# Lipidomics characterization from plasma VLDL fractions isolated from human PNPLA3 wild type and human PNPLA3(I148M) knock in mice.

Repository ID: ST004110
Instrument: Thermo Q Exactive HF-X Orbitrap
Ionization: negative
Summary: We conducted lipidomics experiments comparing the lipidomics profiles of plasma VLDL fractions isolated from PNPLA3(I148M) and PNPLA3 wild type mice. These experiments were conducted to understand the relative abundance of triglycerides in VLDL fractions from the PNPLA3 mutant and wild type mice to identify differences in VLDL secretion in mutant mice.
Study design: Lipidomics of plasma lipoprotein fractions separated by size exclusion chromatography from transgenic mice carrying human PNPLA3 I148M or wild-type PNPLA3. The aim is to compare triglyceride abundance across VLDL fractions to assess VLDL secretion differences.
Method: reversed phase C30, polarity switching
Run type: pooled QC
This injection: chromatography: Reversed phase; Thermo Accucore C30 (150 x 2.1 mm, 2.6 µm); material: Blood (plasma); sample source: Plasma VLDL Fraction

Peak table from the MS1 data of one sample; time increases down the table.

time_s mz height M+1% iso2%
1054 238.0080 8.7e4 - -
1054 467.9487 8.5e4 - -
1055 224.8793 1.6e5 - -
1056 468.4512 2.0e5 - -
1056 343.1742 9.8e4 - -
1056 288.9365 8.7e4 - -
1058 840.9467 1.4e5 - -
1058 607.6044 9.5e4 - -
1058 609.5637 9.2e4 - -
1058 235.9193 8.9e4 - -
1058 225.8970 8.7e4 - -
1059 525.4520 9.2e4 - -
1059 1366.9779 8.5e4 - -
1060 983.8408 3.1e5 68 26
1060 306.9196 1.0e5 - -
1061 249.1744 1.2e5 - -
1061 554.5049 1.0e5 - -
1061 610.8422 8.4e4 - -
1062 471.9438 1.4e5 - -
1062 301.1152 9.6e4 - -
1062 287.0698 8.7e4 - -
1062 490.8587 8.7e4 - -
1062 582.9088 1.1e5 - -
1062 249.0142 1.0e5 - -
1062 498.4437 1.0e5 - -
1062 230.0976 9.7e4 - -
1063 248.8275 1.3e5 - -
1064 228.9054 1.7e5 - -
1064 454.4358 9.6e4 - -
1064 621.6202 9.6e4 - -
1065 218.0781 9.8e4 - -
1066 248.7759 1.6e5 - -
1066 282.9430 8.9e4 - -
1068 566.5604 1.2e5 - -
1068 493.4630 8.4e4 - -
1069 355.0870 1.1e5 - -
1069 246.9776 9.9e4 - -
1069 227.0281 9.5e4 - -
1070 339.9046 1.3e5 - -
1070 303.9142 1.6e5 - -
1070 472.9363 9.8e4 - -
1072 762.6031 1.8e5 - -
1072 230.0977 9.1e4 - -
1073 842.6730 1.7e5 - -
1073 203.0206 1.2e5 - -
1073 560.8770 1.2e5 - -
1073 920.9526 9.2e4 - -
1074 236.1057 1.1e5 - -
1074 249.2208 9.0e4 - -
1075 244.1067 9.3e4 - -
1076 1079.8601 2.2e5 81 -
1076 621.6201 9.1e4 - -
1077 482.4669 2.5e5 - -
1077 991.9047 2.2e5 72 -
1077 1001.8446 1.9e5 - -
1077 345.9830 1.1e5 - -
1077 550.9452 9.4e4 - -
1077 204.9403 8.5e4 - -
1078 525.4522 9.6e4 - -
1078 760.6095 2.9e5 50 -
1078 224.8738 1.5e5 - -
1078 624.6031 1.5e5 - -
1078 609.5641 1.4e5 - -
1078 471.9434 1.0e5 - -
1079 208.0726 1.2e5 - -
1079 287.0696 1.1e5 - -
1079 250.9643 9.3e4 - -
1079 498.4624 8.8e4 - -
1080 659.4666 1.2e5 - -
1081 539.4684 1.1e5 - -
1082 656.8236 1.6e5 - -
1082 1833.9349 1.4e5 - -
1082 1633.9475 1.1e5 - -
1082 232.9320 1.0e5 - -
1082 342.0536 9.5e4 - -
1083 624.8599 1.2e5 - -
1083 411.3852 1.2e5 - -
1083 609.5865 1.1e5 - -
1083 794.6350 8.5e4 - -
1084 724.6911 1.0e5 - -
1084 278.1110 9.2e4 - -
1085 758.6088 1.2e5 - -
1085 498.4430 1.0e5 - -
1085 852.9648 9.8e4 - -
1086 266.9104 9.7e4 - -
1086 301.5254 9.6e4 - -
1087 552.9432 9.8e4 - -
1088 698.6314 9.5e4 - -
1089 249.0092 1.8e5 - -
1089 741.6544 1.3e5 - -
1089 772.9588 1.1e5 - -
1090 386.1303 9.4e4 - -
1090 339.9047 9.2e4 - -
1091 734.5939 2.1e5 - -
1091 609.5854 1.6e5 - -
1091 250.1597 1.4e5 - -
1091 652.8293 9.6e4 - -
1091 471.9439 8.8e4 - -
1092 345.9831 8.5e4 - -
1092 285.9093 1.0e5 - -
